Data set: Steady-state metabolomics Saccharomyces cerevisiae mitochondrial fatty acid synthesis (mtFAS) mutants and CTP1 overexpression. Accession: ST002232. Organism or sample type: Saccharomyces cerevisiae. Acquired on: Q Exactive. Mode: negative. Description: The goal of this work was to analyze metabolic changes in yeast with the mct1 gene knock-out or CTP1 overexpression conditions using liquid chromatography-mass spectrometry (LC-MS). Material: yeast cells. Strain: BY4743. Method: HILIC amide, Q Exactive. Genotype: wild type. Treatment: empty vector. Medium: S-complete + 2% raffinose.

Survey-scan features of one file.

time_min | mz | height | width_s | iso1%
1.79 | 91.030 | 2.5e7 | 2 | -
1.79 | 109.041 | 2.4e7 | 9 | -
1.80 | 205.160 | 2.7e7 | 2 | 11
1.80 | 281.249 | 6.2e8 | 3 | 19
1.80 | 283.264 | 1.4e8 | 3 | 19
1.80 | 277.144 | 2.5e7 | 3 | 19
1.81 | 373.045 | 1.3e7 | 2 | 22
1.83 | 248.080 | 1.5e7 | 4 | -
1.84 | 82.954 | 4.6e7 | 2 | -
1.84 | 134.895 | 2.2e7 | 1 | -
1.85 | 351.185 | 2.1e7 | 4 | 16
1.85 | 257.240 | 1.3e7 | 4 | -
1.85 | 269.212 | 8.9e7 | 3 | 16
1.85 | 374.245 | 4.5e7 | 4 | 22
1.85 | 83.025 | 3.6e7 | 1 | -
1.85 | 433.155 | 1.4e7 | 4 | 21
1.85 | 285.207 | 1.3e7 | 4 | 16
1.86 | 669.437 | 3.7e7 | 4 | 48
1.86 | 253.217 | 3.1e9 | 3 | 18
1.86 | 255.233 | 9.1e8 | 5 | 17
1.86 | 667.422 | 1.1e8 | 4 | 44
1.86 | 310.099 | 7.4e7 | 4 | 22
1.86 | 413.197 | 6.6e7 | 4 | 23
1.86 | 223.028 | 3.5e7 | 3 | -
1.86 | 239.060 | 1.3e7 | 3 | -
1.87 | 82.954 | 7.3e7 | 1 | -
1.87 | 110.976 | 5.2e7 | 2 | -
1.87 | 124.992 | 1.2e7 | 1 | -
1.87 | 134.895 | 2.4e7 | 1 | -
1.88 | 313.238 | 3.4e7 | 4 | -
1.88 | 513.122 | 1.6e7 | 1 | -
1.88 | 449.174 | 1.5e7 | 3 | 37
1.90 | 227.202 | 1.1e8 | 4 | 17
1.90 | 473.218 | 2.0e8 | 4 | 29
1.90 | 459.203 | 9.3e7 | 6 | 28
1.90 | 297.243 | 7.3e7 | 4 | 18
1.90 | 277.181 | 5.7e7 | 3 | 20
1.90 | 225.186 | 3.5e7 | 3 | 14
1.90 | 82.954 | 9.1e7 | 1 | -
1.90 | 96.960 | 6.5e7 | 1 | -
1.90 | 156.964 | 6.4e7 | 2 | 2
1.90 | 110.976 | 5.6e7 | 2 | -
1.90 | 84.951 | 3.4e7 | 1 | -
1.90 | 116.929 | 1.4e7 | 5 | -
1.91 | 456.203 | 4.6e7 | 5 | 29
1.91 | 271.228 | 2.1e7 | 4 | 15
1.91 | 134.895 | 1.5e7 | 1 | -
1.92 | 83.025 | 2.9e7 | 2 | -
1.93 | 447.134 | 4.2e7 | 3 | 21
1.93 | 428.184 | 5.4e7 | 2 | 27
1.93 | 449.150 | 5.3e7 | 5 | 21
1.93 | 445.200 | 5.1e7 | 2 | 21
1.93 | 431.184 | 4.0e7 | 4 | -
1.93 | 385.179 | 1.8e7 | 3 | 19
1.94 | 106.041 | 3.8e8 | 3 | -
1.94 | 107.037 | 4.6e7 | 1 | -
1.94 | 131.037 | 3.7e7 | 1 | -
1.94 | 145.052 | 3.3e7 | 4 | -
1.94 | 121.052 | 2.6e7 | 3 | -
1.94 | 90.010 | 2.1e7 | 1 | -
1.94 | 116.026 | 1.2e7 | 1 | -
1.95 | 199.171 | 5.1e7 | 3 | 12
1.95 | 243.197 | 2.1e7 | 2 | 14
1.96 | 293.176 | 7.0e7 | 3 | 18
1.96 | 269.212 | 6.7e7 | 4 | 20
1.96 | 236.106 | 2.6e7 | 3 | 15
1.97 | 221.155 | 1.4e7 | 3 | 16
1.98 | 156.964 | 6.0e7 | 1 | -
1.98 | 134.895 | 1.9e7 | 1 | -
1.98 | 395.244 | 2.6e7 | 4 | 22
1.98 | 144.046 | 1.8e7 | 4 | -
2.00 | 109.041 | 2.1e7 | 8 | -
2.01 | 299.259 | 1.2e8 | 3 | 19
2.01 | 173.119 | 1.2e7 | 3 | 9
2.02 | 178.844 | 3.4e7 | 1 | -
2.02 | 180.842 | 3.4e7 | 1 | -
2.05 | 80.917 | 1.9e7 | 4 | -
2.05 | 271.228 | 2.9e8 | 4 | 17
2.05 | 354.089 | 5.5e7 | 3 | 24
2.05 | 287.223 | 1.6e7 | 4 | 18
2.06 | 118.042 | 2.7e7 | 10 | 7
2.07 | 106.041 | 4.0e8 | 4 | 5
2.07 | 157.052 | 2.6e7 | 13 | -
2.07 | 109.041 | 2.2e7 | 5 | -
2.07 | 78.919 | 1.9e7 | 6 | -
2.07 | 159.068 | 1.8e7 | 13 | -
2.07 | 133.052 | 1.6e7 | 13 | -
2.07 | 124.052 | 1.4e7 | 8 | 7
2.07 | 92.026 | 1.2e7 | 5 | -
2.08 | 145.052 | 3.3e7 | 9 | -
2.08 | 427.322 | 1.5e7 | 3 | -
2.09 | 80.917 | 1.7e7 | 2 | -
2.10 | 174.056 | 2.1e7 | 3 | 9
2.12 | 315.254 | 4.5e7 | 3 | 20
2.13 | 149.061 | 1.4e7 | 4 | 11
2.14 | 597.305 | 2.9e7 | 4 | 28
2.15 | 506.325 | 1.4e7 | 4 | 29
2.16 | 522.284 | 3.6e7 | 4 | 25
2.16 | 580.362 | 2.7e7 | 4 | 30
2.17 | 478.294 | 1.1e8 | 7 | 24
